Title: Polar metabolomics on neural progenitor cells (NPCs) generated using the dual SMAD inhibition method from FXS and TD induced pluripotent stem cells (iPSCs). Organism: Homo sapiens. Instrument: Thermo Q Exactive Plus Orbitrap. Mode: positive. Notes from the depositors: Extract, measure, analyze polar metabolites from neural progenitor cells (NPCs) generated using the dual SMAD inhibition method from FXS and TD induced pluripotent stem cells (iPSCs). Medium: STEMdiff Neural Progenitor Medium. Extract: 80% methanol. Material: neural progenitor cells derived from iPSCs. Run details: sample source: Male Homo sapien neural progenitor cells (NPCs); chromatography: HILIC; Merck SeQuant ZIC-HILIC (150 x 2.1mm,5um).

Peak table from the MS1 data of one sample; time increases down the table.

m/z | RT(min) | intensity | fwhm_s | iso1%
144.982 | 6.11 | 4.9e5 | 47 | -
101.116 | 6.11 | 8.8e4 | 21 | -
173.165 | 6.11 | 6.2e4 | 36 | -
252.144 | 6.11 | 4.7e4 | 11 | -
167.118 | 6.13 | 4.3e4 | 20 | -
205.118 | 6.16 | 4.0e4 | 11 | -
166.046 | 6.16 | 3.9e4 | 9 | -
275.175 | 6.16 | 3.8e4 | 14 | -
161.096 | 6.18 | 1.8e5 | 51 | -
137.071 | 6.18 | 1.0e5 | 44 | -
168.069 | 6.18 | 9.4e4 | 27 | -
149.074 | 6.18 | 6.1e4 | 26 | -
200.143 | 6.18 | 5.8e4 | 13 | -
147.055 | 6.18 | 5.8e4 | 29 | -
150.077 | 6.18 | 5.4e4 | 27 | -
154.990 | 6.18 | 5.3e4 | 33 | -
322.910 | 6.18 | 5.3e4 | 16 | -
114.128 | 6.18 | 4.3e4 | 17 | -
514.751 | 6.18 | 4.3e4 | 14 | -
391.960 | 6.18 | 3.7e4 | 7 | -
152.057 | 6.20 | 4.8e5 | 13 | -
407.269 | 6.20 | 2.5e5 | 50 | -
216.030 | 6.20 | 1.6e5 | 19 | -
227.114 | 6.20 | 5.2e4 | 11 | -
143.040 | 6.20 | 5.2e4 | 29 | -
313.176 | 6.20 | 4.9e4 | 31 | -
226.180 | 6.20 | 4.1e4 | 13 | -
278.903 | 6.20 | 4.0e4 | 10 | -
436.342 | 6.20 | 4.0e4 | 16 | -
144.927 | 6.23 | 1.5e5 | 37 | -
122.006 | 6.23 | 8.2e4 | 37 | -
396.915 | 6.23 | 6.1e4 | 24 | -
160.133 | 6.23 | 5.0e4 | 10 | -
238.012 | 6.23 | 4.7e4 | 16 | -
338.341 | 6.23 | 4.2e4 | 9 | -
285.094 | 6.23 | 4.1e4 | 19 | -
128.954 | 6.25 | 5.3e5 | 36 | -
187.108 | 6.25 | 3.6e5 | 20 | 13
302.123 | 6.25 | 2.0e5 | 16 | -
339.264 | 6.25 | 1.7e5 | 46 | -
